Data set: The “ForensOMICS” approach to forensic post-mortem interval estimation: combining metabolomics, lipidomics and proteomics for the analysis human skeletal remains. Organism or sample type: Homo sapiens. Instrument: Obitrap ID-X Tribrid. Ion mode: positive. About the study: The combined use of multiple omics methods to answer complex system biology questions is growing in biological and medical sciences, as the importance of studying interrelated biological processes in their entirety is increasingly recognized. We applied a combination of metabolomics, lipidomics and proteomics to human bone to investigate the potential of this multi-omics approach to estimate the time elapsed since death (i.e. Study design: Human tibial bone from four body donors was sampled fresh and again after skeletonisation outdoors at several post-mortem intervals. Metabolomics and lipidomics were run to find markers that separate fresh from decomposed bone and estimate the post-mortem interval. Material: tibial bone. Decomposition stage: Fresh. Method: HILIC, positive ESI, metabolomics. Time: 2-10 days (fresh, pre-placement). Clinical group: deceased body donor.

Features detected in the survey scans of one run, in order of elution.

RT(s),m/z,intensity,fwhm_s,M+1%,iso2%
156,241.1174,3.4e5,3,-,-
156,294.1049,3.3e5,2,-,-
156,525.2864,3.2e5,3,35,-
156,581.1485,3.1e5,4,-,-
156,410.1658,3.1e5,3,-,-
156,709.4428,2.9e5,5,-,-
156,753.9711,2.8e5,3,-,-
156,409.1827,2.7e5,3,-,-
156,583.1464,2.6e5,3,-,-
156,173.4594,2.5e5,6,-,-
156,453.2085,2.5e5,3,-,-
156,372.2587,2.4e5,2,-,-
156,296.1030,2.3e5,2,-,-
156,539.3822,2.3e5,4,-,-
156,281.1097,2.2e5,3,-,-
156,308.1207,2.1e5,8,-,-
156,816.6376,2.1e5,2,-,-
156,365.1566,2.0e5,3,-,-
156,401.2384,2.0e5,3,-,-
156,569.3123,1.9e5,3,-,-
156,728.5862,1.9e5,25,-,-
156,562.3414,1.8e5,5,-,-
156,416.2850,1.8e5,2,-,-
156,213.1226,1.7e5,5,-,-
156,459.2792,1.5e5,3,-,-
156,400.2543,1.5e5,3,-,-
156,526.4298,1.5e5,9,-,-
156,430.2638,1.5e5,6,-,-
156,640.4019,1.4e5,3,-,-
156,788.6076,1.4e5,12,-,-
156,517.1869,1.4e5,3,-,-
156,280.1646,1.4e5,3,-,-
156,453.7835,1.4e5,2,-,-
156,497.2346,1.4e5,3,-,-
156,656.4028,1.4e5,3,-,-
156,993.7449,1.4e5,6,-,-
156,541.2623,1.3e5,6,-,-
156,456.2440,1.2e5,6,-,-
156,640.5339,1.2e5,29,-,-
156,798.4983,1.2e5,8,-,-
156,460.3129,1.2e5,5,-,-
156,329.0041,1.2e5,48,-,-
156,353.2175,1.2e5,3,-,-
156,254.1128,1.1e5,5,-,-
156,700.5548,1.1e5,13,-,-
156,184.1073,1.1e5,3,-,-
156,593.0859,1.1e5,3,-,-
156,606.3658,1.1e5,5,-,-
156,221.1376,9.8e4,3,-,-
156,230.1378,9.3e4,4,-,-
156,250.1290,8.9e4,3,-,-
156,321.1301,8.7e4,2,-,-
156,492.8150,8.2e4,3,-,-
156,271.1280,7.9e4,8,-,-
156,124.0752,7.2e4,8,-,-
156,399.2226,6.9e4,3,-,-
157,233.0778,2.8e5,2,-,-
157,259.1280,2.5e5,3,-,-
157,290.2679,2.4e5,3,-,-
157,166.0857,2.3e5,3,-,-
157,157.1693,2.1e5,2,-,-
157,567.3609,1.7e5,4,-,-
157,173.4625,1.6e5,5,-,-
157,651.3928,1.6e5,3,-,-
157,107.0698,1.6e5,3,-,-
157,174.1118,1.3e5,3,-,-
157,494.1115,1.2e5,3,-,-
157,329.3151,1.1e5,3,-,-
157,359.2784,1.1e5,3,-,-
157,611.7194,1.0e5,3,-,-
157,277.1037,9.6e4,3,-,-
157,139.0861,9.6e4,7,-,-
157,141.0653,9.0e4,3,-,-
157,296.1216,6.0e4,5,-,-
157,274.1387,5.9e4,3,-,-
157,379.2484,2.7e5,4,38,-
157,673.3749,9.6e4,2,-,-
157,129.1018,9.4e4,4,-,-
157,146.0806,8.1e4,3,-,-
157,374.1807,6.9e4,3,-,-
157,202.0857,6.8e4,2,-,-
158,784.4875,3.5e5,7,34,-
158,741.4650,2.1e5,6,-,-
158,370.7350,1.8e5,4,-,-
158,274.2731,1.8e5,3,-,-
158,112.0753,5.9e4,8,-,-
159,392.7482,2.3e5,5,-,-
159,301.2840,1.3e5,2,-,-
159,379.1583,7.9e4,3,-,-
159,301.1861,6.3e4,4,-,-
159,215.1019,6.1e4,6,-,-
160,311.1680,1.8e5,3,-,-
160,316.1856,1.8e5,4,-,-
160,202.1068,1.8e5,3,-,-
160,270.0940,1.5e5,3,-,-
160,143.0810,1.4e5,4,-,-
160,248.1120,1.4e5,4,-,-
160,414.7610,1.4e5,3,-,-
160,357.1761,1.1e5,4,-,-
160,186.1483,9.4e4,3,-,-
160,328.1492,8.1e4,6,-,-
160,298.1752,8.1e4,9,-,-
160,723.2841,3.3e5,2,-,-
160,516.2997,3.1e5,2,-,-
160,828.5135,2.9e5,4,42,-
160,382.3159,2.7e5,2,-,-
160,872.5390,2.7e5,3,33,-
160,916.5655,2.4e5,2,34,-
160,426.3420,2.2e5,2,-,-
160,659.3226,2.2e5,2,-,-
160,725.2820,2.1e5,2,-,-
160,960.5919,2.1e5,2,-,-
160,514.3925,2.0e5,2,-,-
160,242.1491,1.6e5,5,-,-
160,472.2742,1.5e5,5,-,-
160,470.3673,1.4e5,3,-,-
160,312.2523,1.4e5,3,-,-
160,436.7741,1.3e5,3,-,-
160,558.4172,1.2e5,3,-,-
160,229.1539,1.1e5,4,-,-
160,424.2184,8.0e4,7,-,-
160,850.6437,7.4e4,2,-,-
160,428.2482,6.6e4,4,-,-
160,342.2118,6.1e4,17,-,-
160,518.3157,6.0e4,5,-,-
161,197.1277,3.5e5,5,-,-
161,736.4302,3.0e5,5,34,-
161,225.1226,2.9e5,5,-,-
161,132.1014,1.2e5,6,-,-
161,189.1980,7.6e4,2,-,-
161,265.1151,8.2e4,4,-,-
162,182.1897,1.2e5,3,-,-
162,138.0657,7.0e4,6,-,-
162,189.0516,6.7e4,3,-,-
163,780.4561,1.8e5,5,-,-
163,421.2588,1.6e5,4,48,-
163,110.0596,9.9e4,5,-,-
163,399.2457,8.1e4,4,-,-
163,362.1371,6.9e4,2,-,-
163,286.1753,6.7e4,5,-,-
163,176.0700,3.4e5,4,-,-
163,443.2716,1.4e5,3,57,-
163,832.6322,1.3e5,6,-,-
163,309.1547,1.2e5,4,-,-
163,563.7353,1.1e5,5,-,-
163,170.9692,1.1e5,6,-,-
163,298.1388,1.0e5,7,-,-
163,314.2679,1.0e5,5,-,-
163,824.4818,1.0e5,3,-,-
163,465.2843,9.4e4,5,65,-
163,167.1173,9.3e4,3,-,-
163,390.7325,9.0e4,4,-,-
163,886.0491,8.9e4,2,-,-
163,256.1646,7.9e4,5,-,-
163,239.1382,7.9e4,5,-,-
163,868.5079,6.9e4,2,-,-
163,198.1271,6.7e4,4,-,-
163,892.5390,6.7e4,3,-,-
163,140.0701,6.4e4,5,-,-
163,614.4814,6.1e4,9,-,-
163,487.2975,5.9e4,3,88,-
164,212.1176,3.3e5,4,-,-
164,330.1649,2.4e5,5,-,-
164,123.0548,1.9e5,5,-,-
164,155.1538,8.5e4,3,-,-
165,257.1487,3.6e5,5,-,-
165,449.4091,3.1e5,3,37,-
165,841.5208,1.8e5,4,38,-
165,705.0098,1.7e5,4,-,-
165,625.7267,1.6e5,3,-,-
165,116.0701,1.4e5,9,-,-
165,594.9448,1.4e5,3,-,-
165,196.1074,1.3e5,3,-,-
165,280.1645,1.2e5,4,-,-
165,442.2287,1.0e5,6,-,-
165,327.1652,1.0e5,6,-,-
165,352.1473,1.0e5,6,-,-
165,182.0297,9.3e4,4,-,-
165,398.2027,9.2e4,3,-,-
165,375.2235,9.1e4,2,-,-
165,227.0590,9.0e4,2,-,-
165,622.1026,8.8e4,7,-,-
165,923.6351,8.6e4,6,-,-
165,224.1021,8.6e4,3,-,-
165,220.0960,8.4e4,4,-,-
165,341.2791,8.1e4,4,-,-
165,877.6620,7.4e4,7,-,-
165,690.9940,7.1e4,3,-,-
165,331.1599,6.9e4,4,-,-
165,646.9678,6.9e4,6,-,-
165,209.1277,6.8e4,7,-,-
165,251.1844,6.8e4,27,-,-
165,444.2789,6.1e4,5,-,-
165,316.1492,5.9e4,8,-,-
166,185.1278,3.9e5,4,-,-
166,427.3883,2.1e5,3,-,-
166,166.0857,1.8e5,4,-,-
166,255.1331,1.1e5,9,-,-
166,167.1060,1.1e5,6,-,-
166,279.1306,8.7e4,7,-,-
166,171.1122,7.6e4,6,-,-
166,209.0913,6.3e4,4,-,-
166,264.0945,6.1e4,2,-,-
166,272.1231,6.0e4,4,-,-
166,449.6232,1.4e5,5,60,-
166,261.1436,9.3e4,3,-,-
166,120.0803,9.2e4,4,-,-
167,238.1155,3.2e5,9,-,-
167,199.1071,2.0e5,5,-,-
167,227.1382,1.9e5,6,-,-
167,303.2017,1.5e5,6,-,-
167,357.1761,1.4e5,5,-,-
167,379.1583,1.3e5,5,-,-
167,290.2064,1.2e5,6,-,-
167,416.2134,1.2e5,4,-,-
167,413.2385,1.1e5,3,-,-
167,285.2274,8.1e4,3,-,-
167,173.0915,6.8e4,4,-,-
167,216.1335,6.5e4,3,-,-
168,473.2982,1.5e5,4,57,-
168,197.0914,1.1e5,5,-,-
168,367.2688,5.9e4,22,-,-
169,164.0925,1.3e5,4,-,-
169,487.9735,9.1e4,9,-,-
169,458.9573,6.9e4,4,-,-
169,688.9344,2.4e5,6,-,-
169,173.1278,2.0e5,5,-,-
169,250.1154,1.9e5,5,-,-
169,799.5547,1.8e5,9,35,-
169,488.3073,1.5e5,5,-,-
169,616.9570,1.2e5,2,-,-
169,502.9845,1.1e5,2,-,-
169,229.1175,1.1e5,5,-,-
169,410.1702,1.1e5,5,-,-
169,210.1230,1.1e5,8,-,-
169,594.9443,1.0e5,3,-,-
169,135.0547,9.1e4,3,-,-
169,335.1590,8.6e4,3,-,-
169,297.1047,8.2e4,4,-,-
169,552.4812,8.0e4,5,-,-
169,463.2154,7.9e4,6,-,-
169,264.1949,7.6e4,4,-,-
169,636.4439,6.8e4,8,-,-
169,441.2335,6.8e4,8,-,-
169,125.0705,6.7e4,10,-,-
169,553.2983,6.6e4,5,-,-
169,424.3623,6.1e4,15,-,-
169,408.2219,6.0e4,3,-,-
169,297.1527,5.9e4,2,-,-
169,607.7618,5.9e4,21,-,-
170,507.2433,1.6e5,4,-,-
170,280.1260,1.1e5,5,-,-
170,277.1150,8.5e4,5,-,-
170,212.1386,7.9e4,3,-,-
170,258.1440,6.7e4,3,-,-
170,540.4451,6.0e4,4,-,-
170,923.6335,5.8e4,4,-,-
171,284.1595,1.6e5,7,-,-
171,301.1862,6.2e4,4,-,-
171,198.1482,6.0e4,4,-,-
172,524.3361,8.0e4,7,-,-
172,532.3331,6.9e4,8,-,-
172,138.0545,6.4e4,8,-,-
172,369.1764,6.6e4,6,-,-
173,399.3574,3.5e5,4,-,-
173,608.3834,3.2e5,7,-,-
173,557.9130,3.1e5,2,-,-
173,524.0021,2.7e5,6,-,-
173,548.7258,2.6e5,2,-,-
173,624.4533,2.3e5,2,-,-
173,323.1683,2.1e5,6,-,-
173,276.1544,1.9e5,2,-,-
173,239.0995,1.9e5,7,-,-
173,142.0493,1.8e5,4,-,-
173,303.2017,1.8e5,5,-,-
173,721.5043,1.6e5,6,-,-
173,269.0525,1.6e5,4,-,-
173,335.1316,1.5e5,7,-,-
173,568.3620,1.5e5,4,-,-
173,312.1544,1.4e5,7,-,-
173,521.3336,1.4e5,3,-,-
173,502.6497,1.4e5,7,-,-
173,423.2744,1.3e5,5,-,-
173,680.4780,1.3e5,5,-,-
173,565.3600,1.3e5,6,-,-
173,469.3597,1.3e5,4,-,-
173,583.0738,1.2e5,10,73,-
173,471.2914,1.2e5,3,-,-
173,224.1000,1.2e5,4,-,-
173,274.2732,1.1e5,5,-,-
173,406.2077,1.0e5,3,-,-
173,921.6887,9.6e4,3,-,-
173,454.2649,9.5e4,4,-,-
173,338.1678,9.2e4,3,-,-
173,289.1207,9.1e4,2,-,-
173,298.1851,8.8e4,14,-,-
173,572.9320,8.3e4,3,-,-
173,651.1190,8.0e4,4,-,-
173,203.1020,7.4e4,4,-,-
173,524.7067,7.2e4,3,-,-
173,172.0963,7.1e4,5,-,-
173,250.1290,7.1e4,7,-,-
173,184.9849,6.9e4,18,-,-
173,142.0857,6.3e4,5,-,-
173,369.2128,5.9e4,5,-,-
173,568.0284,2.9e5,5,-,-
173,174.1119,2.5e5,5,-,-
173,199.0707,2.1e5,4,-,-
173,114.0545,1.2e5,4,-,-
173,183.1122,1.1e5,5,-,-
173,583.0379,8.8e4,7,-,-
173,171.0758,6.2e4,2,-,-
173,311.1025,5.8e4,4,-,-
173,358.2073,5.8e4,4,-,-
175,282.2782,1.8e5,3,-,-
175,184.1074,1.2e5,10,-,-
175,269.0735,4.0e5,3,-,-
175,300.2888,3.6e5,3,17,-
175,770.5480,3.3e5,2,-,-
175,572.4310,3.0e5,2,-,-
175,350.1680,3.0e5,3,-,-
175,127.0497,2.9e5,3,-,-
175,652.4094,2.9e5,5,-,-
175,328.1856,2.5e5,4,-,-
175,324.1523,2.2e5,4,-,-
175,433.2827,2.2e5,2,-,-
175,821.0132,2.1e5,5,-,-
175,349.1831,2.1e5,2,-,-
175,308.1572,2.0e5,5,-,-
175,822.0688,2.0e5,3,-,-
175,327.2268,1.9e5,2,-,-
175,286.1752,1.9e5,6,-,-
175,626.7302,1.7e5,6,-,-
175,607.0935,1.7e5,3,-,-
175,682.9966,1.5e5,4,-,-
175,391.1585,1.5e5,5,-,-
175,553.7230,1.5e5,2,-,-
175,778.5446,1.5e5,2,-,-
175,220.1172,1.5e5,6,-,-
175,483.8772,1.5e5,6,-,-
175,351.1654,1.5e5,4,-,-
175,533.8410,1.4e5,6,-,-
175,386.2394,1.4e5,2,-,-
175,389.2570,1.3e5,8,-,-
175,282.1427,1.3e5,8,-,-
175,597.7497,1.3e5,3,-,-
175,139.0861,1.2e5,4,-,-
175,139.1225,1.2e5,5,-,-
175,902.1244,1.2e5,5,-,-
175,401.2138,1.2e5,3,-,-
175,393.2094,1.2e5,4,-,-
175,372.2235,1.2e5,6,-,-
175,579.8265,1.2e5,3,-,-
175,292.1260,1.1e5,10,-,-
175,294.1420,1.1e5,4,-,-
175,313.1496,1.1e5,5,-,-
175,265.0785,1.0e5,5,-,-
175,344.1922,1.0e5,2,-,-
175,487.2501,1.0e5,4,-,-
175,481.1717,9.9e4,3,-,-
175,722.5070,9.8e4,7,-,-
175,247.0916,9.6e4,3,-,-
175,459.1900,9.2e4,4,-,-
175,464.4293,9.0e4,6,-,-
175,183.0758,7.4e4,7,-,-
175,187.1070,7.4e4,4,-,-
175,492.8153,7.1e4,10,-,-
175,437.2350,7.0e4,9,-,-
175,229.0812,6.9e4,4,-,-
175,646.9683,6.8e4,6,-,-
175,480.4246,6.8e4,3,-,-
175,789.6109,6.4e4,5,-,-
175,332.3302,6.3e4,13,-,-
175,144.0650,6.1e4,5,-,-
175,243.0966,6.1e4,2,-,-
175,111.0912,5.9e4,21,-,-
176,327.1651,7.4e4,6,-,-
176,254.1126,1.4e5,9,-,-
176,326.2316,9.5e4,6,-,-
177,626.3956,3.6e5,6,-,-
177,365.1426,3.3e5,4,15,-
177,362.2530,3.2e5,4,16,-
177,343.1605,2.9e5,5,-,-
177,641.0714,2.7e5,7,-,-
177,951.5866,2.2e5,5,90,-
177,384.2353,2.0e5,5,-,-
177,680.4475,2.0e5,3,32,-
177,286.1388,1.6e5,4,-,-
177,302.1701,1.2e5,5,-,-
177,666.4675,9.0e4,5,-,-
177,166.0857,9.0e4,5,-,-
177,308.1208,8.7e4,4,-,-
177,125.0422,8.6e4,3,-,-
177,344.2422,7.9e4,4,-,-
177,189.0863,7.9e4,4,-,-
177,305.1562,7.6e4,10,-,-
177,211.0682,7.0e4,3,-,-
177,929.5730,3.4e5,4,96,-
177,324.1156,8.5e4,9,-,-
178,421.1692,6.7e4,8,-,-
